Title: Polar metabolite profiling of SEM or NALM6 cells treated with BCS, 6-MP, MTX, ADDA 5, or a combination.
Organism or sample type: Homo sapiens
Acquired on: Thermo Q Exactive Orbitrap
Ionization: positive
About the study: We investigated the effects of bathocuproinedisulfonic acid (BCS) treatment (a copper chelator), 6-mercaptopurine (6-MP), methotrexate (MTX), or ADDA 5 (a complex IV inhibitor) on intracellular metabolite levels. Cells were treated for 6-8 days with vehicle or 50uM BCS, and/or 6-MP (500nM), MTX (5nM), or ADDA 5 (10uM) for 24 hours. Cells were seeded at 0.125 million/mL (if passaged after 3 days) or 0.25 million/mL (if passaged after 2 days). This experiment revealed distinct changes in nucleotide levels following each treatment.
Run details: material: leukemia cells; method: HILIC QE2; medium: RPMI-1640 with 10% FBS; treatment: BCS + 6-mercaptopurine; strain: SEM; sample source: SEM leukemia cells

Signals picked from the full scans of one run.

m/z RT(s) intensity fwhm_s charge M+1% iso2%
335.108 618 2.9e5 28 - - -
347.108 618 2.8e5 29 - - -
184.088 618 2.1e5 18 - - -
103.039 618 2.0e5 22 - - -
227.066 618 2.0e5 54 - - -
143.045 618 1.9e5 49 - - -
231.069 618 1.9e5 15 - - -
130.159 618 1.7e5 42 - - -
663.453 618 1.5e5 68 - - -
161.096 618 1.5e5 520 - - -
276.071 619 1.4e6 25 1 10 -
224.076 619 1.1e6 28 - - -
239.066 619 1.1e6 25 - - -
431.093 619 4.7e5 23 - - -
157.013 619 4.5e5 13 - - -
274.055 619 3.9e5 20 - - -
463.119 619 3.8e5 18 - - -
360.113 619 3.3e5 19 - - -
214.035 619 2.6e5 18 - - -
217.082 619 2.5e5 28 - - -
410.073 619 2.4e5 15 - - -
88.022 619 2.3e5 144 - - -
211.045 619 2.1e5 9 - - -
325.076 619 2.0e5 10 - - -
342.102 619 2.0e5 15 - - -
255.062 619 1.9e5 22 - - -
533.146 619 1.8e5 9 - - -
317.097 619 1.7e5 41 - - -
256.030 619 1.7e5 22 - - -
290.098 619 1.5e5 23 - - -
312.092 619 1.5e5 31 - - -
294.082 621 1.8e6 29 1 14 -
257.077 621 1.6e6 44 1 13 -
303.082 621 1.1e6 28 - - -
156.029 621 1.0e6 16 - - -
258.061 621 6.3e5 21 - - -
259.056 621 5.0e5 13 - - -
449.104 621 4.7e5 19 - - -
233.077 621 4.7e5 28 - - -
155.045 621 4.5e5 18 - - -
295.113 621 4.1e5 31 - - -
213.087 621 3.7e5 62 - - -
129.018 621 3.6e5 19 - - -
287.087 621 2.9e5 41 - - -
757.086 621 2.6e5 12 - - -
272.076 621 2.5e5 31 - - -
452.103 621 2.5e5 29 - - -
447.071 621 2.3e5 28 - - -
167.045 621 1.9e5 29 - - -
197.056 621 1.9e5 25 - - -
224.055 621 1.9e5 25 - - -
266.087 622 1.3e6 50 - - -
451.119 622 1.1e6 16 1 15 -
351.103 622 1.1e6 26 - - -
407.043 622 1.0e6 10 - - -
260.076 622 9.3e5 32 - - -
128.034 622 9.0e5 28 - - -
365.069 622 7.8e5 19 - - -
203.066 622 7.7e5 29 - - -
131.034 622 6.8e5 19 - - -
112.039 622 6.4e5 25 - - -
251.087 622 6.3e5 7 - - -
384.077 622 5.2e5 12 - - -
234.061 622 5.1e5 19 - - -
296.131 622 4.9e5 242 - - -
428.083 622 4.6e5 13 - - -
235.092 622 4.6e5 19 - - -
215.066 622 4.6e5 18 - - -
301.066 622 4.3e5 18 - - -
376.098 622 3.9e5 15 - - -
178.071 622 3.7e5 34 - - -
188.055 622 3.1e5 37 - - -
215.055 622 3.0e5 23 - - -
126.019 622 2.9e5 15 - - -
462.054 622 2.7e5 9 - - -
100.039 622 2.7e5 18 - - -
446.092 622 2.6e5 10 - - -
425.054 622 2.5e5 9 - - -
110.024 622 2.3e5 12 - - -
226.034 622 2.3e5 18 - - -
396.113 622 2.1e5 44 - - -
148.067 622 2.1e5 18 - - -
469.130 622 2.1e5 22 - - -
377.118 622 2.0e5 50 - - -
153.066 622 1.9e5 53 - - -
307.065 622 1.9e5 22 - - -
167.034 622 1.9e5 43 - - -
144.029 622 1.9e5 23 - - -
345.092 622 1.7e5 32 - - -
378.085 622 1.6e5 10 - - -
420.097 622 1.6e5 10 - - -
415.097 622 1.6e5 32 - - -
240.050 622 1.6e5 26 - - -
420.318 622 1.6e5 136 - - -
193.034 622 1.5e5 9 - - -
181.061 622 1.4e5 38 - - -
213.048 624 1.2e6 15 - - -
324.092 624 1.1e6 26 - - -
221.077 624 8.8e5 41 - - -
146.045 624 7.2e5 23 - - -
285.071 624 6.8e5 15 - - -
228.071 624 6.8e5 12 - - -
173.056 624 6.8e5 20 - - -
338.119 624 6.6e5 22 - - -
248.076 624 5.8e5 41 - - -
351.043 624 5.7e5 12 - - -
215.016 624 5.4e5 15 - - -
132.029 624 5.3e5 15 - - -
160.060 624 5.0e5 51 - - -
286.055 624 4.7e5 23 - - -
365.118 624 4.7e5 20 - - -
309.092 624 4.0e5 19 - - -
242.066 624 3.8e5 22 - - -
305.050 624 3.8e5 23 - - -
175.024 624 3.6e5 15 - - -
197.045 624 3.6e5 23 - - -
335.097 624 3.4e5 38 - - -
433.039 624 3.3e5 15 - - -
433.108 624 2.8e5 22 - - -
316.065 624 2.7e5 21 - - -
235.056 624 2.6e5 22 - - -
216.050 624 2.4e5 18 - - -
245.065 624 2.4e5 35 - - -
406.097 624 2.2e5 32 - - -
186.062 624 2.2e5 13 - - -
323.060 624 2.1e5 25 - - -
348.070 624 2.1e5 28 - - -
172.024 624 2.1e5 28 - - -
419.093 624 1.9e5 26 - - -
360.092 624 1.8e5 48 - - -
417.113 624 1.7e5 32 - - -
139.055 624 1.6e5 15 - - -
380.118 624 1.5e5 34 - - -
388.087 624 1.4e5 63 - - -
354.102 625 5.9e5 35 - - -
344.058 625 5.9e5 23 - - -
137.046 625 4.6e5 12 - - -
185.056 625 3.3e5 47 - - -
195.077 625 3.2e5 25 - - -
364.087 625 3.1e5 23 - - -
113.023 625 2.9e5 23 - - -
379.097 625 2.8e5 23 - - -
236.124 625 2.6e5 16 - - -
378.103 625 2.4e5 59 - - -
141.041 625 2.3e5 13 - - -
491.090 625 2.3e5 50 - - -
267.061 625 2.0e5 10 - - -
406.038 625 2.0e5 28 - - -
451.049 625 2.0e5 10 - - -
297.100 625 2.0e5 16 - - -
460.120 625 1.8e5 41 - - -
461.104 625 1.8e5 25 - - -
118.050 625 1.8e5 22 - - -
268.045 625 1.7e5 13 - - -
375.103 625 1.5e5 40 - - -
125.023 625 1.4e5 13 - - -
257.066 625 1.4e5 32 - - -
368.082 627 1.3e6 26 1 14 -
164.055 627 1.1e6 12 - - -
363.054 627 5.5e5 28 - - -
290.087 627 5.1e5 23 - - -
177.066 627 3.7e5 13 - - -
349.054 627 3.7e5 12 - - -
154.050 627 3.2e5 28 - - -
358.097 627 3.2e5 34 - - -
290.050 627 2.8e5 16 - - -
323.080 627 2.8e5 22 - - -
345.042 627 2.6e5 19 - - -
409.108 627 2.5e5 19 - - -
200.056 627 2.2e5 37 - - -
249.072 627 2.1e5 13 - - -
187.071 627 2.0e5 9 - - -
373.087 627 1.9e5 18 - - -
352.106 627 1.9e5 22 - - -
90.055 627 1.9e5 41 - - -
243.050 627 1.8e5 37 - - -
349.135 627 1.7e5 13 - - -
146.980 627 1.6e5 152 - - -
435.124 627 1.6e5 47 - - -
208.045 628 1.4e6 23 - - -
206.066 628 9.0e5 16 - - -
248.124 628 6.5e5 28 - - -
449.090 628 2.4e5 21 - - -
426.124 628 2.0e5 28 - - -
284.097 628 1.8e5 16 - - -
496.093 628 1.7e5 12 - - -
300.071 628 1.6e5 34 - - -
193.082 628 1.6e5 13 - - -
355.097 628 1.6e5 15 - - -
350.107 628 1.5e5 28 - - -
338.341 628 1.4e5 24 - - -
226.056 630 1.0e6 12 - - -
367.098 630 7.9e5 60 1 13 -
158.045 630 7.3e5 19 - - -
273.071 630 6.6e5 16 - - -
415.119 630 5.9e5 18 - - -
186.040 630 5.9e5 12 - - -
289.237 630 5.2e5 711 - - -
307.077 630 4.3e5 19 - - -
247.056 630 3.7e5 19 - - -
140.034 630 3.6e5 26 - - -
391.067 630 3.5e5 27 - - -
169.013 630 3.4e5 12 - - -
182.045 630 3.3e5 23 - - -
394.109 630 2.7e5 7 - - -
277.066 630 2.7e5 16 - - -
381.113 630 1.7e5 35 - - -
168.029 631 1.3e6 15 - - -
277.103 631 5.2e5 24 - - -
141.018 631 4.1e5 19 - - -
571.125 631 3.6e5 13 - - -
405.113 631 3.3e5 38 - - -
353.107 631 2.9e5 43 - - -
607.101 631 2.2e5 15 - - -
560.136 631 1.9e5 28 - - -
296.097 633 1.8e6 25 - - -
164.103 633 3.7e5 16 - - -
421.108 633 3.0e5 88 - - -
348.056 633 2.0e5 16 - - -
383.092 633 1.8e5 6 - - -
187.021 633 1.8e5 10 - - -
289.055 633 1.8e5 89 - - -
317.061 633 1.7e5 27 - - -
218.077 633 1.6e5 12 - - -
275.076 633 1.6e5 35 - - -
337.087 634 1.4e6 50 - - -
288.071 634 5.7e5 16 - - -
171.040 634 2.9e5 26 - - -
262.103 634 2.7e5 34 - - -
142.026 634 2.2e5 18 - - -
209.003 635 2.3e5 21 - - -
439.020 635 2.0e5 9 - - -
314.050 637 3.5e5 27 - - -
245.113 637 3.1e5 13 - - -
392.081 637 1.9e5 18 - - -
248.087 637 1.4e5 18 - - -
246.061 638 3.5e5 38 - - -
201.051 638 3.3e5 18 - - -
338.091 638 1.9e5 21 - - -
371.129 640 1.3e6 33 - - -
390.102 640 3.3e5 34 - - -
375.090 640 3.0e5 40 - - -
332.108 641 4.1e5 16 - - -
335.073 643 9.2e5 12 - - -
283.019 643 3.1e5 13 - - -
357.055 643 2.2e5 10 - - -
243.026 643 1.7e5 13 - - -
290.146 643 1.5e5 10 - - -
347.059 644 3.6e5 22 - - -
626.119 644 3.0e5 16 - - -
408.113 644 2.4e5 60 - - -
317.048 644 1.7e5 22 - - -
481.130 644 1.7e5 61 - - -
112.087 644 1.6e5 44 - - -
475.095 646 2.9e5 40 1 37 -
423.124 646 1.8e5 82 - - -
262.050 647 9.9e5 22 - - -
598.000 647 8.9e5 25 1 28 13
264.071 647 8.3e5 43 - - -
95.060 647 8.1e5 47 - - -
295.077 647 7.5e5 13 - - -
280.066 647 4.4e5 19 - - -
203.053 647 4.2e5 9 - - -
223.075 647 2.6e5 13 - - -
358.076 647 1.5e5 24 - - -
467.115 647 1.4e5 24 - - -
339.103 649 1.5e6 27 1 11 -
319.077 649 1.2e6 16 1 13 -
230.027 649 9.7e5 34 - - -
338.071 649 5.2e5 55 - - -
364.098 649 4.9e5 50 - - -
430.109 649 3.9e5 21 - - -
517.130 649 1.9e5 30 - - -
315.082 649 1.8e5 66 - - -
326.108 649 1.7e5 41 - - -
306.082 650 6.2e5 56 - - -
394.097 650 3.3e5 15 - - -
342.043 650 3.0e5 34 - - -
329.061 652 1.3e6 18 1 14 -
289.066 652 4.2e5 16 - - -
360.054 652 3.5e5 25 - - -
385.027 652 3.3e5 12 - - -
346.076 652 2.9e5 27 - - -
346.088 652 2.6e5 47 - - -
478.062 652 2.3e5 12 - - -
325.064 652 1.9e5 15 - - -
346.040 652 1.4e5 9 - - -
447.067 653 5.6e5 10 - - -
324.059 653 4.4e5 12 - - -
467.101 653 3.2e5 16 - - -
313.029 653 3.0e5 18 - - -
389.130 653 2.8e5 12 - - -
485.134 653 1.6e5 16 - - -
161.056 655 1.6e5 19 - - -
484.130 658 7.5e5 19 - - -
362.069 658 6.2e5 13 - - -
318.081 658 5.1e5 21 - - -
372.132 658 1.5e5 33 - - -
377.082 659 1.3e6 36 1 16 -
273.037 659 8.2e5 18 - - -
318.093 659 5.4e5 16 - - -
385.038 659 2.1e5 12 - - -
385.087 659 1.9e5 24 - - -
261.071 661 1.8e6 18 1 11 -
243.061 661 2.5e5 22 - - -
363.103 661 2.1e5 27 - - -
389.080 662 8.3e5 16 1 13 -
288.082 662 2.2e5 18 - - -
308.097 664 8.2e5 31 - - -
282.082 664 4.3e5 18 - - -
376.098 664 3.9e5 16 - - -
259.056 664 2.1e5 22 - - -
403.098 664 1.7e5 79 - - -
97.028 664 1.6e5 13 - - -
335.059 664 1.6e5 16 - - -
349.087 665 1.1e6 18 1 13 -
348.056 665 1.1e6 15 1 14 -
331.077 665 8.7e5 18 1 16 -
236.076 665 7.7e5 21 - - -
320.061 665 7.1e5 75 1 14 -
448.120 665 4.7e5 33 1 18 -
274.055 665 4.6e5 22 - - -
222.061 665 2.6e5 27 - - -
253.045 665 1.9e5 15 - - -
304.066 667 1.3e6 18 1 15 -
136.062 667 1.2e6 7 - - -
366.102 667 7.0e5 16 - - -
229.045 667 4.9e5 12 - - -
310.076 667 4.5e5 56 - - -
479.114 667 3.8e5 18 - - -
424.108 667 3.6e5 19 - - -
275.039 667 3.3e5 13 - - -
286.055 667 2.9e5 16 - - -
292.066 667 2.8e5 43 - - -
308.061 667 2.3e5 34 - - -
305.061 667 1.6e5 10 - - -
570.998 668 1.2e6 18 1 29 18
370.097 668 2.4e5 24 - - -
336.103 668 1.8e5 34 - - -
584.088 670 1.2e6 15 1 21 -
180.050 670 4.2e5 12 - - -
461.103 670 3.8e5 15 - - -
589.044 670 3.0e5 18 - - -
252.071 670 2.4e5 21 - - -
97.028 670 2.1e5 13 - - -
589.009 670 2.0e5 19 - - -
746.097 670 1.8e5 15 - - -
333.093 671 1.4e6 13 1 11 -
422.035 671 6.1e5 15 - - -
291.129 671 4.2e5 13 - - -
236.124 671 2.9e5 21 - - -
627.948 671 2.5e5 18 - - -
426.991 671 1.8e5 21 - - -
567.061 671 1.6e5 12 - - -
302.050 671 1.4e5 75 - - -
759.974 672 2.2e5 16 - - -
232.014 672 2.1e5 18 - - -
268.066 672 1.9e5 13 - - -
246.985 672 1.6e5 22 - - -
334.077 674 6.6e5 53 - - -
348.070 674 6.6e5 31 - - -
352.087 674 6.3e5 76 - - -
314.108 674 5.1e5 22 - - -
277.066 674 4.1e5 32 - - -
376.087 674 2.0e5 21 - - -
287.039 674 1.6e5 16 - - -
227.059 674 1.6e5 12 - - -
442.063 675 3.2e5 41 - - -
422.092 675 3.0e5 18 - - -
176.038 675 2.4e5 10 - - -
348.092 675 2.0e5 34 - - -
318.045 675 2.0e5 12 - - -
261.061 675 1.6e5 27 - - -
447.018 675 1.4e5 41 - - -
317.061 677 3.9e5 19 - - -
364.065 677 2.2e5 13 - - -
407.129 677 2.2e5 22 - - -
387.064 678 4.2e5 47 - - -
335.072 680 5.8e5 16 - - -
303.047 680 5.3e5 21 - - -
251.087 680 5.1e5 21 - - -
706.014 680 3.3e5 15 - - -
74.024 681 4.7e5 13 - - -
343.039 681 1.7e5 13 - - -
116.034 683 1.0e6 13 - - -
359.069 683 5.5e5 16 - - -
353.093 683 4.7e5 13 - - -
131.045 683 4.4e5 13 - - -
375.075 683 2.0e5 10 - - -
157.061 683 1.7e5 18 - - -
156.027 684 3.6e5 13 - - -
206.114 684 3.5e5 33 - - -
363.066 684 2.9e5 21 - - -
215.007 684 1.7e5 13 - - -
243.026 684 1.5e5 10 - - -
211.035 686 3.5e5 12 - - -
394.109 686 1.4e5 43 - - -
362.119 687 8.5e5 15 1 13 -
181.024 687 2.9e5 13 - - -
155.082 687 2.5e5 33 - - -
